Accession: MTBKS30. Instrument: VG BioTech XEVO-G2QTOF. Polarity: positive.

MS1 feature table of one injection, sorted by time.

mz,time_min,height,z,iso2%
186.956,0.24,9.4e2,-,-
128.950,0.62,9.0e2,-,-
163.940,0.67,6.1e2,-,-
226.989,0.72,1.3e3,-,-
286.957,0.72,8.9e2,-,-
413.870,0.73,5.7e2,-,-
385.927,0.73,9.4e2,-,-
153.032,0.73,1.9e3,1,-
241.999,0.73,1.5e3,-,-
133.999,0.73,9.4e2,-,-
149.954,0.73,7.7e2,-,-
269.949,0.73,1.4e3,-,-
82.537,0.73,8.3e2,-,-
218.983,0.73,2.0e3,-,-
116.985,0.73,9.1e2,-,-
271.944,0.73,7.4e2,-,-
496.907,0.73,6.6e2,-,-
450.904,0.73,6.1e2,-,-
68.982,0.74,1.2e3,-,-
384.935,0.74,1.1e3,-,-
73.531,0.74,1.1e3,-,-
411.923,0.74,9.0e2,-,-
87.993,0.74,8.7e2,-,-
227.984,0.74,5.6e2,-,-
203.972,0.74,1.2e3,-,-
296.942,0.74,1.0e3,-,-
525.908,0.74,6.3e2,-,-
204.966,0.74,5.9e2,-,-
265.015,0.74,5.5e2,-,-
383.928,0.74,2.0e3,-,-
270.945,0.74,1.9e3,1,23
639.877,0.74,1.3e3,-,-
94.045,0.74,1.1e3,-,-
82.014,0.74,1.0e3,-,-
149.952,0.74,8.5e2,-,-
639.884,0.74,1.5e3,-,-
526.901,0.74,9.2e2,1,-
240.917,0.74,6.8e2,-,-
198.940,0.74,6.5e2,-,-
413.867,0.74,5.8e2,-,-
638.883,0.74,1.6e3,-,-
134.996,0.74,9.4e2,-,-
524.901,0.74,7.7e2,-,-
265.927,0.74,6.1e2,-,-
386.925,0.74,5.7e2,-,-
286.959,0.75,9.3e2,-,-
642.882,0.75,8.6e2,-,-
410.921,0.75,1.4e3,-,-
641.883,0.75,1.3e3,-,-
412.921,0.75,1.1e3,-,-
115.988,0.75,1.0e3,-,-
314.954,0.75,6.1e2,-,-
88.990,0.75,9.6e2,-,-
638.873,0.75,7.6e2,-,-
265.932,0.76,5.9e2,-,-
220.981,0.76,8.5e2,-,-
198.936,0.76,6.3e2,-,-
286.956,0.76,8.1e2,-,-
263.933,0.76,8.4e2,1,-
219.985,0.76,7.3e2,-,-
107.000,0.76,5.6e2,-,-
158.013,0.76,5.4e2,-,-
125.985,0.76,5.9e2,-,-
385.924,0.76,5.6e2,-,-
296.942,0.77,5.7e2,-,-
265.930,0.77,6.3e2,-,-
130.086,0.77,5.7e2,-,-
350.883,0.78,1.6e3,1,44
520.803,0.78,1.0e3,-,-
434.846,0.78,6.9e2,1,-
518.806,0.78,1.6e3,-,-
404.826,0.79,2.0e3,-,-
406.824,0.79,1.1e3,-,-
324.863,0.79,7.9e2,-,-
658.711,0.79,8.6e2,-,-
572.753,0.79,9.7e2,1,58
740.673,0.79,7.6e2,-,-
824.646,0.80,5.6e2,-,-
189.158,0.80,6.5e2,-,-
161.128,0.80,9.2e2,-,-
742.672,0.80,6.6e2,-,-
880.581,0.81,1.6e3,-,-
526.766,0.81,5.9e2,-,-
1131.452,0.81,8.9e2,-,-
1384.326,0.81,7.1e2,-,-
1005.521,0.81,1.0e3,-,-
1049.491,0.81,8.9e2,-,-
237.040,0.81,8.1e2,-,-
1384.355,0.81,7.6e2,-,-
1134.461,0.81,6.4e2,-,-
1175.424,0.81,6.1e2,1,-
1088.473,0.81,5.6e2,-,-
1046.500,0.81,1.4e3,1,-
207.889,0.81,1.0e3,-,-
1174.440,0.81,9.4e2,-,-
274.873,0.81,8.9e2,-,-
1301.377,0.81,8.8e2,-,-
1218.416,0.81,7.8e2,-,-
1215.433,0.81,7.4e2,-,-
1344.365,0.81,6.3e2,-,-
1468.297,0.82,7.8e2,-,-
1004.516,0.82,7.7e2,-,-
1385.341,0.82,6.8e2,-,-
920.559,0.82,6.2e2,-,-
1048.496,0.82,2.1e3,-,-
1132.456,0.82,1.7e3,-,-
1006.521,0.82,1.2e3,-,-
963.538,0.82,1.2e3,-,-
442.796,0.82,8.1e2,-,-
1259.396,0.82,6.4e2,-,-
879.559,0.82,6.2e2,-,-
1300.381,0.82,1.3e3,-,-
796.625,0.82,1.2e3,-,-
1090.477,0.82,1.1e3,1,46
921.556,0.82,9.6e2,1,-
1258.398,0.82,9.2e2,1,-
210.882,0.82,8.5e2,-,-
526.755,0.82,7.3e2,-,-
1342.355,0.82,6.8e2,1,-
712.654,0.82,2.0e3,-,-
796.611,0.82,1.8e3,-,-
1216.428,0.82,1.5e3,-,-
1006.511,0.82,1.3e3,1,-
1130.462,0.82,1.2e3,1,-
376.807,0.82,1.1e3,-,-
1217.414,0.82,8.6e2,-,-
1050.496,0.82,8.4e2,-,-
1047.511,0.82,6.6e2,-,-
1299.393,0.82,5.9e2,-,-
462.768,0.82,1.5e3,-,-
1133.460,0.82,9.8e2,-,-
966.538,0.82,8.2e2,-,-
1173.448,0.82,7.7e2,-,-
1383.341,0.82,6.3e2,-,-
601.764,0.82,6.1e2,-,-
1257.398,0.82,5.7e2,-,-
1214.415,0.83,9.3e2,-,-
796.594,0.83,7.9e2,-,-
623.898,0.83,6.2e2,-,-
251.034,0.83,7.5e2,-,-
965.535,0.83,7.3e2,-,-
1046.475,0.83,6.6e2,-,-
462.760,0.83,1.1e3,-,-
601.770,0.83,2.0e3,-,-
376.099,0.83,7.8e2,-,-
882.564,0.83,6.2e2,-,-
603.767,0.84,1.2e3,-,-
433.845,0.84,5.9e2,-,-
249.039,0.84,2.0e3,-,-
291.853,0.84,1.2e3,-,-
603.761,0.84,8.8e2,-,-
351.884,0.84,7.0e2,-,-
265.922,0.84,1.8e3,-,-
519.804,0.84,7.3e2,-,-
342.107,0.84,7.1e2,-,-
642.803,0.84,6.6e2,-,-
331.872,0.84,9.1e2,-,-
292.934,0.84,8.3e2,-,-
534.698,0.84,5.9e2,-,-
390.909,0.84,1.4e3,-,-
331.877,0.84,1.1e3,-,-
280.818,0.84,1.1e3,-,-
221.026,0.84,6.3e2,-,-
175.143,0.84,6.0e2,-,-
306.948,0.84,9.6e2,-,-
165.966,0.84,6.9e2,-,-
418.017,0.84,5.8e2,-,-
207.208,0.84,5.5e2,-,-
195.977,0.85,1.2e3,-,-
247.912,0.85,1.5e3,-,-
224.986,0.85,1.2e3,-,-
158.081,0.85,9.8e2,-,-
214.843,0.85,6.5e2,-,-
261.929,0.85,1.3e3,-,-
112.895,0.85,9.1e2,-,-
380.063,0.85,1.1e3,-,-
114.892,0.85,5.5e2,-,-
222.029,0.85,1.7e3,-,-
309.055,0.85,1.3e3,-,-
223.974,0.85,1.2e3,-,-
209.956,0.85,1.2e3,-,-
336.947,0.85,1.2e3,-,-
175.144,0.85,9.1e2,-,-
167.021,0.85,8.5e2,-,-
171.016,0.85,7.1e2,-,-
174.894,0.86,1.7e3,-,-
309.059,0.86,1.5e3,-,-
170.092,0.86,1.4e3,1,-
160.097,0.86,1.2e3,-,-
116.033,0.86,1.0e3,-,-
156.076,0.86,7.4e2,-,-
342.105,0.86,1.7e3,1,-
106.049,0.86,1.6e3,-,-
272.977,0.86,9.6e2,-,-
88.039,0.86,8.3e2,-,-
140.070,0.86,6.4e2,-,-
132.064,0.86,1.5e3,-,-
133.060,0.86,1.3e3,-,-
448.162,0.86,5.8e2,-,-
517.005,0.86,1.5e3,-,-
186.015,0.86,1.1e3,-,-
214.058,0.86,2.0e3,-,-
150.074,0.86,6.0e2,-,-
81.033,0.87,9.8e2,-,-
249.037,0.87,1.6e3,-,-
221.041,0.87,1.1e3,-,-
335.073,0.87,7.8e2,-,-
181.070,0.87,1.5e3,-,-
163.059,0.87,8.6e2,-,-
336.950,0.87,6.2e2,-,-
490.176,0.88,2.0e3,-,-
109.028,0.88,1.9e3,-,-
115.086,0.88,1.1e3,-,-
235.021,0.88,1.3e3,-,-
285.017,0.88,5.6e2,-,-
113.071,0.88,5.6e2,-,-
394.977,0.88,7.5e2,-,-
357.023,0.89,1.2e3,1,-
174.897,0.89,6.1e2,-,-
174.886,0.89,9.5e2,-,-
249.036,0.89,6.8e2,-,-
149.044,0.90,9.1e2,-,-
221.039,0.90,6.9e2,-,-
285.012,0.90,1.6e3,-,-
112.999,0.90,8.5e2,-,-
513.122,0.90,6.9e2,1,30
129.065,0.90,5.5e2,-,-
158.961,0.91,6.0e2,-,-
455.116,0.91,1.2e3,1,-
146.081,0.91,1.1e3,-,-
173.020,0.91,1.1e3,-,-
179.057,0.91,5.6e2,-,-
243.025,0.91,7.1e2,-,-
513.122,0.92,6.7e2,-,-
293.063,0.92,2.1e3,1,-
323.077,0.92,1.6e3,-,-
323.073,0.92,1.4e3,-,-
307.043,0.92,1.4e3,-,-
147.078,0.92,1.0e3,-,-
251.076,0.92,5.5e2,-,-
231.026,0.92,1.1e3,-,-
225.016,0.92,6.9e2,-,-
490.177,0.92,1.2e3,-,-
69.034,0.93,1.4e3,-,-
149.066,0.93,6.4e2,-,-
97.028,0.93,9.9e2,-,-
275.994,0.93,9.2e2,-,-
220.081,0.93,8.8e2,-,-
121.028,0.93,8.6e2,-,-
83.049,0.93,7.6e2,-,-
175.060,0.93,7.2e2,-,-
426.044,0.93,6.3e2,-,-
161.093,0.93,6.1e2,-,-
95.049,0.93,1.6e3,1,-
396.031,0.93,8.9e2,-,-
238.093,0.93,8.1e2,-,-
147.022,0.93,6.3e2,-,-
306.002,0.93,5.9e2,-,-
204.086,0.93,1.4e3,-,-
332.136,0.93,7.0e2,-,-
115.038,0.94,1.2e3,-,-
738.150,0.94,8.0e2,-,-
527.203,0.94,6.6e2,-,-
459.192,0.94,6.4e2,-,-
377.155,0.94,1.9e3,-,-
275.992,0.94,1.0e3,-,-
143.033,0.94,5.8e2,-,-
146.117,0.94,1.0e3,-,-
205.118,0.94,1.5e3,-,-
272.111,0.94,6.9e2,-,-
145.049,0.94,1.8e3,-,-
280.103,0.94,6.4e2,-,-
174.112,0.95,1.9e3,-,-
269.149,0.95,1.7e3,-,-
396.034,0.95,1.0e3,-,-
148.096,0.95,9.4e2,-,-
408.150,0.95,8.1e2,-,-
228.084,0.95,6.5e2,-,-
414.043,0.95,1.2e3,-,-
464.114,0.95,1.1e3,1,-
576.094,0.95,9.0e2,-,-
411.154,0.95,6.7e2,-,-
248.103,0.95,6.3e2,-,-
256.082,0.95,6.2e2,-,-
527.196,0.95,5.9e2,-,-
543.132,0.95,1.5e3,-,-
332.128,0.95,6.8e2,-,-
85.028,0.95,1.5e3,-,-
348.147,0.95,1.0e3,-,-
251.139,0.95,9.3e2,-,-
85.048,0.95,8.0e2,-,-
208.060,0.95,5.8e2,-,-
325.111,0.95,1.4e3,-,-
175.108,0.95,1.2e3,-,-
152.056,0.95,7.1e2,-,-
162.112,0.95,6.0e2,-,-
424.144,0.95,1.8e3,1,-
150.077,0.95,1.2e3,-,-
172.096,0.95,1.1e3,-,-
185.128,0.95,9.6e2,-,-
160.132,0.95,8.0e2,-,-
396.156,0.96,1.1e3,-,-
163.060,0.96,1.0e3,-,-
130.122,0.96,7.2e2,-,-
160.096,0.96,1.8e3,-,-
443.159,0.96,1.5e3,-,-
206.102,0.96,1.4e3,-,-
396.151,0.96,1.1e3,-,-
114.055,0.96,8.5e2,-,-
495.068,0.96,8.4e2,-,-
527.208,0.96,1.3e3,-,-
128.106,0.96,1.2e3,-,-
231.097,0.96,9.1e2,-,-
277.030,0.96,6.4e2,-,-
344.117,0.96,6.1e2,-,-
332.133,0.96,1.2e3,-,-
167.081,0.96,9.7e2,-,-
396.142,0.96,7.0e2,-,-
215.138,0.96,6.8e2,-,-
411.165,0.96,6.3e2,-,-
659.135,0.96,5.5e2,-,-
143.089,0.96,1.3e3,-,-
464.117,0.96,1.2e3,-,-
294.003,0.96,1.0e3,-,-
408.146,0.96,6.7e2,-,-
128.070,0.96,5.6e2,-,-
346.131,0.97,1.3e3,-,-
231.099,0.97,9.2e2,-,-
497.084,0.97,8.4e2,1,-
266.116,0.97,6.6e2,-,-
497.078,0.97,8.8e2,-,-
578.099,0.97,5.7e2,-,-
460.200,0.97,1.7e3,1,-
665.119,0.97,7.5e2,-,-
145.104,0.97,5.7e2,-,-
381.186,0.98,1.6e3,-,-
189.039,0.98,9.6e2,-,-
664.116,0.98,1.9e3,-,-
206.102,0.98,6.4e2,-,-
460.203,0.98,1.5e3,-,-
405.006,0.98,8.1e2,-,-
143.034,0.98,6.4e2,-,-
277.033,0.99,1.3e3,-,-
133.050,0.99,7.8e2,-,-
261.033,0.99,7.6e2,-,-
72.081,0.99,8.8e2,-,-
303.067,1.00,6.6e2,-,-
204.087,1.00,6.5e2,-,-
444.168,1.00,7.3e2,-,-
495.068,1.00,5.5e2,-,-
346.134,1.00,6.7e2,-,-
160.061,1.00,6.6e2,-,-
261.036,1.01,6.7e2,-,-
665.122,1.01,5.5e2,-,-
174.115,1.01,5.7e2,-,-
174.109,1.02,6.7e2,-,-
85.028,1.03,6.4e2,-,-
383.083,1.03,7.7e2,-,-
160.094,1.03,6.3e2,-,-
145.048,1.04,5.9e2,-,-
206.105,1.04,5.9e2,-,-
405.008,1.04,1.1e3,-,-
133.048,1.04,6.5e2,-,-
172.060,1.04,8.1e2,-,-
245.083,1.04,7.9e2,-,-
160.097,1.04,6.6e2,-,-
383.080,1.04,6.6e2,-,-
226.067,1.05,5.7e2,-,-
206.103,1.05,5.7e2,-,-
98.984,1.08,8.2e2,-,-
172.060,1.09,7.8e2,-,-
302.057,1.09,6.1e2,-,-
226.071,1.09,5.7e2,-,-
143.033,1.10,7.7e2,-,-
130.050,1.10,6.9e2,-,-
189.039,1.10,1.4e3,-,-
205.951,1.11,9.3e2,-,-
146.081,1.13,6.9e2,-,-
162.076,1.14,1.1e3,-,-
138.057,1.15,1.0e3,-,-
202.951,1.16,8.4e2,-,-
98.984,1.17,7.2e2,-,-
302.065,1.17,5.5e2,-,-
335.943,1.17,5.4e2,-,-
158.961,1.20,7.7e2,-,-
141.958,1.20,6.7e2,-,-
174.076,1.20,1.2e3,-,-
118.086,1.21,2.0e3,-,-
230.990,1.21,7.1e2,-,-
246.097,1.21,9.8e2,-,-
263.954,1.22,8.3e2,-,-
335.941,1.22,5.5e2,-,-
175.023,1.22,6.1e2,-,-
263.956,1.23,6.8e2,-,-
381.075,1.23,5.7e2,-,-
264.104,1.23,5.5e2,-,-
246.094,1.23,8.5e2,-,-
152.056,1.23,7.1e2,-,-
118.087,1.24,9.2e2,-,-
393.983,1.24,6.5e2,-,-
